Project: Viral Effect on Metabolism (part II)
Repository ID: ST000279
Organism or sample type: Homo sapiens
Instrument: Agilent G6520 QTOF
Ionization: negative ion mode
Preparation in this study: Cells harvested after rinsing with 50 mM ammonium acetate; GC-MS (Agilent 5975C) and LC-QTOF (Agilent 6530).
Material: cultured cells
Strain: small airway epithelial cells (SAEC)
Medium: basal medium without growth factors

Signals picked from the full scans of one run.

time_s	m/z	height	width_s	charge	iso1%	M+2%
445	359.071	1.9e3	28	-	-	-
445	144.996	1.6e3	41	-	-	-
446	311.167	1.1e3	31	-	-	-
446	498.220	9.8e2	15	-	-	-
448	487.179	1.1e3	48	-	-	-
449	503.147	2.1e3	46	-	-	-
451	205.018	2.5e3	27	-	-	-
453	681.161	1.4e3	37	-	-	-
453	117.059	1.3e3	7	-	-	-
453	817.266	1.1e3	37	1	41	-
454	482.167	3.4e3	39	1	23	-
454	267.077	1.6e3	7	-	-	-
454	394.229	1.3e3	37	-	-	-
455	833.239	1.4e3	27	-	-	-
455	969.001	9.9e2	38	-	-	-
456	513.110	1.7e3	38	-	-	-
457	243.040	1.0e3	18	-	-	-
458	291.127	1.8e3	39	-	-	-
458	211.070	1.8e3	7	-	-	-
460	665.187	3.6e3	34	1	27	-
460	190.054	1.5e3	92	-	-	-
460	344.980	1.3e3	46	-	-	-
460	455.183	1.3e3	49	-	-	-
461	269.247	1.2e3	46	-	-	-
461	499.136	1.1e3	31	-	-	-
462	358.134	2.7e3	47	-	-	-
462	319.026	1.6e3	53	-	-	-
463	223.016	1.1e3	8	-	-	-
463	426.153	1.0e3	38	-	-	-
464	331.085	3.3e3	44	-	-	-
464	267.075	1.8e3	47	-	-	-
464	498.219	1.1e3	13	1	41	-
464	287.104	9.9e2	16	-	-	-
465	650.219	1.1e3	37	-	-	-
466	315.116	2.6e3	40	-	-	-
467	384.144	2.1e3	49	1	29	-
468	223.014	1.3e3	30	-	-	-
468	605.997	1.2e3	200	-	-	-
469	124.007	2.7e3	74	-	-	-
469	430.975	1.4e3	46	-	-	-
470	129.050	3.0e3	33	-	-	-
470	394.974	1.7e3	245	-	-	-
470	146.173	1.2e3	39	-	-	-
471	168.046	2.5e3	54	-	-	-
471	211.069	2.0e3	74	-	-	-
471	287.100	9.9e2	9	-	-	-
472	286.101	3.5e3	73	-	-	-
472	519.118	1.8e3	27	-	-	-
472	359.067	1.7e3	36	-	-	-
472	344.100	1.1e3	18	-	-	-
474	112.985	1.2e3	56	-	-	-
475	237.090	1.2e3	60	-	-	-
476	225.081	1.6e3	12	-	-	-
477	242.075	1.5e3	52	-	-	-
477	233.044	1.3e3	22	-	-	-
477	185.017	9.9e2	50	-	-	-
478	243.038	1.1e3	13	-	-	-
479	557.089	9.7e2	15	-	-	-
480	129.091	1.4e3	11	-	-	-
481	539.122	2.2e3	21	-	-	-
482	389.038	1.8e3	34	-	-	-
482	555.094	1.8e3	38	1	28	-
483	263.039	1.4e3	12	-	-	-
486	225.003	1.3e3	16	-	-	-
487	199.170	1.6e3	194	-	-	-
489	220.992	1.9e3	14	-	-	-
491	217.116	9.8e2	27	-	-	-
492	124.994	2.5e3	73	-	-	-
493	251.073	2.3e3	49	-	-	-
493	504.953	9.9e2	7	-	-	-
496	444.992	1.9e3	15	-	-	-
498	276.051	1.1e3	45	-	-	-
499	220.996	2.4e3	12	-	-	-
499	388.132	1.1e3	28	-	-	-
500	241.217	3.1e3	144	-	-	-
500	311.168	2.5e3	7	-	-	-
500	325.184	2.3e3	16	-	-	-
500	269.247	2.2e3	12	-	-	-
500	882.997	1.6e3	4	-	-	-
500	867.001	1.3e3	4	-	-	-
500	706.992	1.3e3	24	-	-	-
500	265.147	1.2e3	17	-	-	-
500	691.976	1.1e3	46	-	-	-
500	347.010	1.0e3	28	-	-	-
500	323.218	9.9e2	14	-	-	-
500	339.197	9.8e2	24	-	-	-
501	345.089	2.0e3	59	-	-	-
503	270.975	2.3e3	37	-	-	-
503	866.006	1.1e3	52	-	-	-
504	263.052	2.3e3	11	-	-	-
504	332.060	1.2e3	20	-	-	-
504	189.041	1.1e3	21	-	-	-
505	315.116	1.1e3	5	-	-	-
506	274.052	2.6e3	98	-	-	-
506	209.068	1.4e3	53	-	-	-
506	215.071	1.3e3	26	-	-	-
506	308.084	1.0e3	17	-	-	-
506	154.175	9.9e2	7	-	-	-
507	248.043	2.5e3	83	-	-	-
507	177.044	1.7e3	6	-	-	-
507	487.278	1.2e3	53	-	-	-
508	339.049	1.1e3	13	-	-	-
509	188.046	2.6e3	16	-	-	-
509	535.167	1.2e3	61	-	-	-
510	221.003	2.1e3	19	-	-	-
511	444.997	2.1e3	8	-	-	-
511	177.039	1.6e3	5	-	-	-
511	325.027	1.1e3	18	-	-	-
512	419.085	2.5e3	56	-	-	-
512	336.910	1.3e3	34	-	-	-
512	504.959	1.2e3	29	-	-	-
512	127.000	1.1e3	22	-	-	-
513	115.022	2.8e3	48	-	-	-
514	197.807	2.4e3	111	-	-	-
514	323.100	1.4e3	42	-	-	-
515	405.070	2.0e3	52	-	-	-
516	332.057	1.1e3	18	-	-	-
516	316.065	1.1e3	51	-	-	-
516	655.036	9.8e2	15	-	-	-
517	263.051	2.2e3	28	-	-	-
517	276.952	1.3e3	40	-	-	-
517	211.067	1.3e3	14	-	-	-
518	271.084	1.5e3	47	-	-	-
518	446.999	1.3e3	52	-	-	-
518	146.175	1.2e3	25	-	-	-
518	394.865	1.2e3	22	-	-	-
518	372.078	1.0e3	16	-	-	-
519	202.053	3.5e3	39	-	-	-
519	544.957	1.7e3	34	-	-	-
520	318.936	2.9e3	23	-	-	-
520	373.068	2.8e3	61	-	-	-
520	288.985	1.3e3	52	-	-	-
520	336.906	1.2e3	25	-	-	-
520	380.889	1.2e3	22	-	-	-
520	262.064	1.1e3	32	-	-	-
521	488.982	2.1e3	23	1	22	43
521	444.993	1.7e3	14	-	-	-
522	320.934	2.7e3	26	-	-	-
522	378.892	1.9e3	22	-	-	-
522	546.943	1.5e3	21	-	-	-
522	502.960	1.3e3	22	-	-	-
522	380.070	1.1e3	22	-	-	-
522	334.910	1.1e3	37	-	-	-
522	657.034	1.0e3	17	-	-	-
523	322.111	3.0e3	30	-	-	-
523	114.022	1.4e3	48	-	-	-
523	308.086	1.3e3	36	-	-	-
523	201.056	1.2e3	12	-	-	-
525	486.986	2.5e3	21	-	-	-
525	376.895	1.8e3	20	-	-	-
525	136.891	1.4e3	66	-	-	-
525	269.978	1.2e3	41	-	-	-
526	689.105	2.0e3	14	-	-	-
527	747.066	1.4e3	13	-	-	-
528	257.073	2.9e3	22	-	-	-
528	579.016	2.7e3	19	1	21	-
528	689.110	1.8e3	16	-	-	-
528	573.190	1.7e3	16	-	-	-
528	539.028	1.5e3	15	-	-	-
528	189.039	1.3e3	19	-	-	-
528	421.111	1.1e3	12	-	-	-
528	420.089	9.7e2	15	-	-	-
529	631.147	2.1e3	16	-	-	-
529	383.159	2.1e3	20	1	28	-
529	691.105	1.5e3	14	-	-	-
529	749.062	1.4e3	11	-	-	-
529	594.979	1.3e3	18	-	-	-
529	211.066	1.1e3	56	-	-	-
529	127.154	1.1e3	10	-	-	-
530	581.012	3.6e3	17	1	20	34
530	134.895	2.8e3	104	-	-	-
530	180.995	1.8e3	15	-	-	-
530	537.032	1.7e3	15	-	-	-
530	481.069	1.3e3	18	-	-	-
530	370.976	1.1e3	10	-	-	-
530	596.985	1.0e3	14	-	-	-
531	479.073	2.1e3	19	-	-	-
531	638.971	1.9e3	20	-	-	-
531	525.054	1.5e3	19	-	-	-
531	201.052	1.3e3	13	-	-	-
531	335.093	1.2e3	10	-	-	-
531	272.085	1.0e3	23	-	-	-
533	781.138	3.2e3	19	1	36	83
533	214.043	2.9e3	28	-	-	-
533	225.002	2.2e3	22	-	-	-
533	335.088	1.0e3	8	-	-	-
534	636.974	1.2e3	24	-	-	-
535	983.259	2.3e3	20	-	-	-
535	839.098	1.9e3	18	1	32	108
535	1043.218	1.3e3	15	-	-	-
535	640.969	1.1e3	16	-	-	-
536	263.053	1.9e3	58	-	-	-
536	311.169	1.2e3	18	-	-	-
536	689.020	1.1e3	6	-	-	-
537	833.183	1.4e3	81	-	-	-
537	427.123	1.3e3	18	-	-	-
537	985.262	1.2e3	16	-	-	-
537	899.056	1.0e3	21	-	-	-
538	177.041	2.0e3	69	-	-	-
538	925.307	1.3e3	17	-	-	-
